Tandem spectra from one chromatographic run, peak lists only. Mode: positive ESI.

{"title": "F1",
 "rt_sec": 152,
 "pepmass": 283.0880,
 "peak_list": [[136.062, 100], [223.058, 16], [137.056, 16], [250.097, 15], [241.882, 15], [152.047, 14], [218.892, 14], [109.047, 13], [118.945, 13], [172.958, 13], [178.966, 13], [182.958, 13], [278.945, 13], [147.091, 13], [196.922, 13], [247.060, 13], [252.953, 13], [125.989, 12], [169.951, 12], [261.900, 12], [234.950, 12], [237.961, 11], [187.024, 11], [237.930, 11], [125.093, 11], [152.941, 11], [173.010, 11], [257.797, 11]]}

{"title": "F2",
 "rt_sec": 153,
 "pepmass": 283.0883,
 "peak_list": [[136.061, 100], [137.063, 15], [236.921, 14], [105.936, 14], [121.101, 12], [135.954, 12], [97.101, 12], [218.933, 12], [281.126, 11], [150.136, 11], [280.993, 11], [166.965, 11], [193.981, 11], [125.097, 11], [173.060, 11], [217.091, 11], [170.062, 10], [103.981, 10], [146.990, 9], [129.107, 9], [254.919, 9], [134.940, 9], [278.948, 9], [212.970, 8], [101.947, 8], [155.144, 8], [219.026, 7], [247.873, 7]]}

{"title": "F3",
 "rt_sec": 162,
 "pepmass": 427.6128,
 "peak_list": [[136.060, 100], [216.087, 34], [112.050, 30], [332.075, 25], [217.082, 11], [137.064, 10], [364.717, 10], [348.055, 9], [341.246, 8], [141.069, 8], [299.089, 8], [409.045, 8], [330.928, 8], [95.025, 7], [240.142, 7], [325.959, 7], [134.033, 7], [137.038, 7], [250.178, 7], [298.972, 7], [412.098, 7], [234.925, 7], [161.059, 7], [316.163, 7], [372.127, 7], [425.295, 7], [289.930, 7], [325.201, 7]]}

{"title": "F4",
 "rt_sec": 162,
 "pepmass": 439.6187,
 "peak_list": [[136.061, 100], [332.073, 30], [216.088, 29], [137.061, 15], [363.968, 9], [397.123, 9], [298.694, 8], [352.727, 8], [247.945, 8], [289.926, 8], [300.902, 8], [353.101, 8], [324.961, 8], [158.958, 8], [206.088, 8], [278.111, 8], [129.097, 8], [155.003, 8], [410.701, 7], [358.861, 7], [227.172, 7], [240.062, 7], [329.859, 7], [413.044, 7], [139.123, 7], [234.102, 7], [308.874, 7], [251.133, 7]]}

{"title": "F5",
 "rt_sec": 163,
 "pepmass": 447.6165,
 "peak_list": [[152.053, 100], [136.061, 78], [216.089, 51], [286.154, 26], [167.083, 20], [381.402, 20], [369.192, 19], [328.006, 19], [119.042, 18], [167.132, 18], [281.961, 18], [217.120, 18], [397.254, 18], [309.914, 18], [385.111, 18], [161.130, 17], [175.111, 17], [378.907, 17], [200.989, 17], [153.047, 16], [213.124, 16], [201.995, 15], [339.015, 15], [140.066, 15], [217.091, 15], [419.712, 14], [137.075, 14], [295.045, 14]]}

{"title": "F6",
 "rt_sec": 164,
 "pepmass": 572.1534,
 "peak_list": [[152.055, 100], [328.003, 24], [523.773, 21], [158.048, 19], [190.059, 18], [244.137, 17], [134.033, 17], [359.272, 17], [130.101, 16], [484.700, 16], [517.859, 16], [153.062, 15], [408.989, 15], [112.049, 15], [385.842, 15], [136.059, 15], [197.064, 15], [364.037, 15], [482.223, 15], [261.890, 14], [416.948, 14], [126.052, 14], [433.217, 14], [155.068, 14], [241.146, 13], [217.085, 13], [338.118, 13], [562.258, 13]]}

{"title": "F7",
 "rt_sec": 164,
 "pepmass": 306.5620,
 "peak_list": [[152.061, 100], [136.061, 93], [247.974, 92], [265.985, 81], [211.920, 66], [127.050, 65], [263.177, 63], [249.974, 58], [99.040, 57], [138.093, 57], [304.952, 55], [112.050, 54], [289.937, 52], [135.035, 51], [185.039, 50], [224.988, 50], [291.182, 50], [129.099, 49], [209.163, 49], [287.151, 48], [179.937, 46], [181.041, 46], [227.881, 46], [267.931, 46], [271.989, 46], [274.977, 46], [218.039, 45], [251.067, 45]]}

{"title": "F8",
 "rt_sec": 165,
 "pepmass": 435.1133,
 "peak_list": [[136.061, 100], [137.067, 11], [216.085, 10], [332.078, 9], [366.189, 7], [305.050, 7], [315.998, 6], [130.081, 6], [337.201, 6], [386.097, 6], [217.097, 6], [293.155, 6], [112.067, 5], [293.022, 5], [428.191, 5], [386.898, 5], [219.081, 5], [238.068, 5], [357.084, 5], [134.038, 5], [147.111, 5], [152.056, 5], [253.124, 5], [321.120, 5], [407.104, 5], [297.111, 5], [412.111, 5], [369.232, 5]]}

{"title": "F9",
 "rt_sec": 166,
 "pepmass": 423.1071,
 "peak_list": [[136.060, 100], [112.050, 58], [305.055, 17], [370.180, 14], [344.204, 13], [348.844, 12], [332.405, 12], [421.278, 12], [259.051, 11], [380.249, 11], [137.069, 11], [401.223, 11], [181.092, 10], [255.056, 10], [144.063, 10], [216.139, 10], [216.095, 10], [138.065, 10], [152.056, 10], [332.082, 10], [406.980, 10], [386.081, 9], [421.229, 9], [113.051, 9], [127.051, 9], [296.045, 9], [328.119, 9], [210.131, 9]]}

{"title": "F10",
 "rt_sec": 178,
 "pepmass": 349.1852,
 "peak_list": [[349.182, 100], [226.040, 14], [201.088, 13], [170.047, 13], [185.091, 12], [342.126, 12], [222.906, 12], [170.925, 11], [178.094, 11], [97.034, 11], [130.065, 11], [182.041, 11], [202.064, 11], [345.188, 11], [126.094, 10], [141.046, 10], [189.059, 10], [142.130, 10], [184.079, 10], [292.988, 10], [198.924, 9], [109.066, 9], [284.111, 9], [261.092, 9], [272.176, 9], [195.998, 8], [304.966, 8], [127.030, 7]]}

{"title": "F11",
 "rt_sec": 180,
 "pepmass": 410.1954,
 "peak_list": [[184.072, 100], [124.999, 17], [229.139, 16], [165.096, 10], [253.878, 10], [283.012, 10], [109.108, 10], [185.075, 9], [328.865, 9], [104.105, 9], [318.866, 9], [241.155, 9], [275.902, 9], [114.105, 8], [143.029, 8], [222.128, 8], [336.141, 8], [259.250, 8], [129.100, 8], [136.921, 8], [110.070, 8], [332.154, 8], [363.149, 8], [160.074, 7], [219.060, 7], [222.894, 7], [240.170, 7], [266.188, 7]]}

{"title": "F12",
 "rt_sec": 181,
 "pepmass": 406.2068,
 "peak_list": [[404.229, 100], [104.106, 25], [145.102, 16], [354.141, 15], [348.004, 14], [137.105, 13], [259.910, 13], [266.055, 13], [306.166, 12], [313.198, 12], [338.173, 12], [379.178, 12], [345.192, 12], [115.051, 12], [406.205, 12], [107.059, 12], [120.074, 12], [130.051, 12], [164.018, 12], [240.080, 12], [128.107, 11], [346.194, 11], [370.658, 11], [197.131, 11], [213.083, 11], [192.098, 11], [276.858, 11], [132.099, 11]]}

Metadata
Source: Acropora yongei
Acquired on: maXis
Study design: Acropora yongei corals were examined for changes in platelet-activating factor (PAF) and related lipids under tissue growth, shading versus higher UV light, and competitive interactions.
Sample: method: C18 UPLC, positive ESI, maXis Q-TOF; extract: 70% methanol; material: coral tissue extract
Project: Coral response to environmental and endogenous stimuli
